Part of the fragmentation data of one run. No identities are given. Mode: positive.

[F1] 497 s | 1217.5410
609.270 999
610.272 373
611.275 101
591.257 43

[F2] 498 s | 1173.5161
609.266 999
610.269 405
591.260 306
611.276 224
632.257 102
226.950 95
974.867 71
539.214 70
658.472 69
623.265 66
1103.414 66
654.230 65
549.217 63
1163.513 63
657.385 60
551.252 59
264.783 58
921.578 58
1127.503 58
651.393 56
714.204 56
723.157 56
177.781 55
565.251 55
570.209 55
615.032 55
829.499 55
265.210 54

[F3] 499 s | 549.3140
549.312 999
293.033 224
111.044 179
546.453 152
501.747 134
461.191 132
389.238 130
531.262 130
505.262 128
516.820 123
332.172 121
397.206 119
530.267 114
435.200 112
478.397 112
453.237 105
531.329 105
177.096 103
187.027 103
275.238 103
527.983 103
148.118 101
214.110 99
481.192 99
547.211 99
448.242 96
224.150 94
422.244 94

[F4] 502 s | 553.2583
553.256 999
550.313 164
551.346 104
551.455 86
551.261 64
419.194 64
550.491 58
534.911 47
407.172 45
507.569 45
111.047 44
286.306 44
318.211 44
516.450 44
550.264 42
115.003 41
297.163 41
177.118 39
314.932 39
454.683 39
465.355 38
467.203 37
476.706 37
518.339 37
349.316 36
353.720 36
421.248 36
532.296 35

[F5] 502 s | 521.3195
521.317 999
111.045 272
194.999 175
251.028 154
518.422 72
197.001 62
412.855 61
298.922 57
153.983 53
293.057 53
112.052 52
330.335 52
503.323 52
503.251 49
518.341 49
422.339 48
519.403 48
136.994 47
343.250 47
519.241 47
519.314 47
515.207 46
399.228 44
406.867 44
408.825 44
418.365 44
105.070 42
388.857 42

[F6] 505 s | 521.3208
521.319 999
111.043 143
251.029 75
519.320 60
195.000 48
518.463 45
381.146 39
518.426 39
265.980 39
157.109 37
390.237 37
454.207 35
104.964 34
184.046 34
518.379 33
518.327 33
112.052 31
505.424 31
490.167 30
485.297 30
485.789 30
395.733 28
413.236 28
519.821 27
307.197 27
504.441 27
122.982 26
226.966 26

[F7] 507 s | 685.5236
685.522 999
683.434 267
540.866 66
617.310 66
601.193 64
288.919 62
654.273 62
283.193 61
559.422 61
271.146 60
597.303 60
571.228 59
675.844 59
129.051 57
375.258 57
566.154 55
530.860 53
625.472 52
397.191 51
414.875 51
479.893 50
529.329 50
535.188 50
362.298 48
509.455 48
564.739 48
683.539 48
184.891 47

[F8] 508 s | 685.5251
685.522 999
683.436 202
599.180 49
226.951 42
243.948 41
590.296 38
176.044 36
320.131 36
564.150 34
366.286 34
410.927 33
504.805 33
650.433 33
213.164 32
683.204 32
405.202 31
492.888 31
482.839 31
611.252 31
682.536 31
227.130 30
288.925 30
295.128 30
668.203 30
221.082 29
447.846 29
553.158 29
546.187 29

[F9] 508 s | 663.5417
487.469 999
488.475 562
433.441 463
489.473 254
648.312 210
451.452 209
415.428 175
347.257 149
97.101 135
470.461 131
645.499 129
543.219 127
452.471 121
660.466 121
278.888 119
618.037 119
663.542 119
560.273 117
376.083 115
205.103 111
434.445 111
109.113 109
179.108 109
259.261 103
299.859 103
503.244 101
293.285 99
159.062 97

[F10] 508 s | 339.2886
339.284 999
294.281 75
337.105 71
263.163 68
165.098 67
336.775 61
293.172 58
322.343 58
207.117 55
321.671 55
156.099 53

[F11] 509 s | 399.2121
399.209 999
331.307 67
360.126 53
245.053 49
211.126 48
265.963 46
152.077 44
259.117 43
319.313 43
179.134 42
107.083 41
190.159 41
251.101 40
301.201 40
384.329 40
283.263 38
226.950 37
320.316 37
145.098 36
202.999 36
262.927 36
281.210 36
304.040 36
355.243 35
397.177 35
397.225 35
396.448 34
246.067 33

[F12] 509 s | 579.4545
579.451 999
269.165 235
105.068 227
150.090 181
372.359 150
576.348 126
492.253 112
576.434 101
414.368 98
232.136 94
373.369 91
551.231 81
243.122 78
355.184 77
374.713 77
177.110 74
151.093 71
197.104 71
226.956 71
433.263 68
571.250 64
211.135 62
367.189 62
512.129 62
576.848 61
333.191 60
476.162 60
550.236 60

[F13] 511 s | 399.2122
399.209 999
265.963 21
208.081 20
283.226 19
221.052 19
264.877 18
339.253 18
361.108 17
319.314 17
147.119 17
189.161 17
177.105 16
332.171 16
351.824 16
367.650 16
396.317 16
156.129 16
374.267 15
379.653 15
395.438 14
153.998 14
171.032 14
317.295 14
138.088 14
342.184 14
369.871 14
397.689 14
117.840 13

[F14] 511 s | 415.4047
415.404 999
345.323 270
413.264 151
347.331 145
346.324 135
375.212 135
413.379 127
174.114 113
359.326 106
360.343 104
364.068 104
406.870 104
177.131 96
339.286 96
245.066 94
413.201 94
345.206 92
345.861 90
259.110 88
371.342 88
278.905 86
322.046 86
353.333 84
125.142 82
372.163 82
177.110 80
163.119 78
229.033 78

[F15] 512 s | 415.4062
415.405 999
345.323 188
413.268 90
413.396 58
333.322 51
346.330 50
413.324 50
282.272 39
410.226 39
334.326 37
120.989 34
162.992 34
359.228 33
132.061 33
271.165 33
340.233 32
412.370 32
181.097 31
301.143 31
150.118 31
231.082 31
313.210 31
327.934 30
309.226 29
375.210 29
384.715 29
158.997 28
90.128 27

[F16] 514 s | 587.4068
322.309 999
587.403 262
323.311 222
340.321 218
102.089 145
130.049 133
529.241 74
543.743 56
584.379 54
324.312 47
509.251 47
436.222 46
135.943 45
305.913 45
563.223 44

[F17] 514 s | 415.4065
415.402 999
345.329 170
346.327 120
333.326 90
413.260 57
359.341 56
413.383 56
162.119 52
413.310 49
111.114 43
204.159 38
227.163 38
347.340 38
298.135 37
335.258 36
308.666 35
164.074 34
271.257 34
311.185 34
345.947 34
345.232 32
144.100 30
106.062 29
135.111 29
218.180 28
334.326 25
413.217 25
360.339 19

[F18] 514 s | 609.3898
322.309 999
609.388 523
323.315 233
462.240 165
447.217 162
560.240 140
448.221 81
582.273 81
606.476 80
591.246 78
324.313 77
476.243 70
581.241 68
431.294 67
475.205 67
434.254 62
412.143 59
522.223 59
461.231 58
167.191 55
134.095 53
346.243 53
158.954 50
270.733 49
283.261 49
289.975 49
470.775 49
521.259 49

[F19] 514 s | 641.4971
639.473 999
639.403 585
639.287 163
596.470 128
595.448 123
639.330 114
638.379 111
324.906 104
165.100 92
639.747 89
520.232 87
269.176 84
293.176 84
461.840 84
477.227 84
537.270 84
331.178 82
491.197 81
229.108 79
574.228 79
540.861 77
113.052 76
548.264 76
288.928 74
384.317 74
439.320 74
509.736 74
372.137 72

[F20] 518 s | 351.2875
351.286 999
349.182 820
334.288 113
333.279 103
343.191 86
348.292 79
335.018 78
315.872 72
341.839 72
313.177 71
318.044 70
323.727 70
185.159 68
285.001 68
311.298 67
145.103 65
215.031 65
322.182 63
339.202 62
226.956 61
227.199 61
333.319 61
137.131 59
155.176 59
199.167 59
305.242 59
267.224 58
145.000 57

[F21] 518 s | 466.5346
466.534 999
306.206 64
364.099 61
202.971 58
137.050 56
463.298 54
111.111 52
185.135 52
225.164 50
267.126 50
445.272 50
243.291 48
463.776 47
273.866 46
182.897 43
320.213 42
383.160 41
226.958 40
437.046 40
279.228 39
322.186 39
463.347 39
214.255 38
463.424 38
231.064 37
452.830 37
464.313 37
201.005 35

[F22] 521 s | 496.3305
494.563 999
496.327 529
226.953 137
494.323 134
166.089 114
373.211 108
361.131 105
178.086 101
373.728 98
437.050 98
274.139 94
384.212 94
362.926 90
374.205 90
458.416 89
493.869 89
166.071 85
232.130 83
265.071 83
377.199 83
458.949 83
494.790 83
149.059 81
337.207 80
478.741 80
254.140 76
354.749 76
363.271 76

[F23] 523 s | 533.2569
533.254 999
515.240 456
500.223 282
516.244 277
531.305 161
531.374 153
505.259 150
517.251 140
465.317 137
501.217 135
473.235 112
519.232 112
518.270 105
486.202 102
487.237 100
456.244 92
260.162 89
383.245 86
133.067 81
277.209 81
461.190 81
471.259 80
514.081 80
180.057 78
257.246 78
414.420 78
465.148 78
203.181 76

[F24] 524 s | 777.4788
777.474 999
469.277 294
211.202 122
775.406 89
775.482 88
775.567 84
291.196 78
139.023 75
502.233 75
429.184 72
356.224 70
773.479 70
421.276 69
182.168 68
582.489 68
758.250 68
358.259 67
651.744 67
774.547 67
184.077 65
391.269 65
387.253 64
418.299 64
243.126 62
243.087 61
670.272 61
729.450 61
195.117 60

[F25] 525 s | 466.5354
466.534 999
464.312 222
276.732 78
339.290 74
464.418 69
188.095 67
222.146 67
449.393 64
270.307 61
346.228 60
438.228 59
136.108 58
437.341 58
245.063 56
189.057 55
183.042 54
276.246 54
329.800 53
450.352 53
463.368 53
464.374 53
408.981 50
463.308 50
215.247 49
295.235 49
195.062 48
392.275 46
401.238 46

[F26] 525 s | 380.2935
380.291 999
301.209 101
295.194 74
378.334 52
313.206 35
360.249 23
145.101 22
134.984 19
195.126 18
331.213 17
345.384 17
285.075 17
314.194 17
363.314 17
342.192 17
378.246 16
184.177 16
223.170 16
377.249 16
155.010 15
315.208 14
315.236 14
323.144 14
339.264 14
361.328 14
332.223 13
180.948 13
242.152 13

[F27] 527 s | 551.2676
551.265 999
549.287 482
463.209 105
435.254 92
464.215 55
507.268 51
504.243 48
503.240 44
523.236 39
462.234 39
521.272 38
522.294 38
520.237 35
477.241 32
522.260 32
461.231 30
478.264 30
548.233 30
549.441 29
347.904 27
405.202 26
549.676 26
177.015 25
516.272 25
344.719 24
492.261 24
463.282 24
548.456 24

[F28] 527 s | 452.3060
452.303 999
450.396 169
450.337 119
432.832 107
312.116 95
169.028 94
310.126 87
375.234 85
441.300 85
371.177 84
175.011 82
435.237 82
445.772 82
419.235 80
178.115 79
388.668 77
393.208 77
346.328 75
239.111 74
441.810 72
226.956 70
412.284 70
446.230 70
329.182 69
410.153 67
97.099 65
311.097 65
267.272 64

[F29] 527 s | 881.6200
881.615 999
226.959 180
494.554 173
877.584 143
764.504 138
264.971 134
269.986 131
703.522 120
252.872 117
878.658 113
553.004 110
118.069 108
203.152 108
325.297 108
469.925 108
510.244 108
611.769 108
625.431 108
553.244 106
584.359 106
605.533 106
821.688 106
158.963 104
186.124 104
231.098 104
542.871 104
609.156 104
588.779 101

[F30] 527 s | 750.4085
709.380 999
711.386 332
712.373 254
710.384 215
694.288 98
259.130 94
713.385 94
440.192 93
318.229 91
267.155 88
484.296 88
535.214 86
704.499 86
585.307 85
301.206 81
455.175 80
175.132 78
686.449 78
747.429 78
705.910 76
451.289 75
537.427 75
398.293 72
536.283 72
634.382 72
693.345 72
695.337 72
733.146 72

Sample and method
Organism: Cyanobacteria
MS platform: maXis
Preparation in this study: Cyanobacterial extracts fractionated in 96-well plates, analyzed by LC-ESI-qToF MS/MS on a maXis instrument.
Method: LC-ESI-qToF MS/MS, maXis
Study: Cyanobacteria
Repository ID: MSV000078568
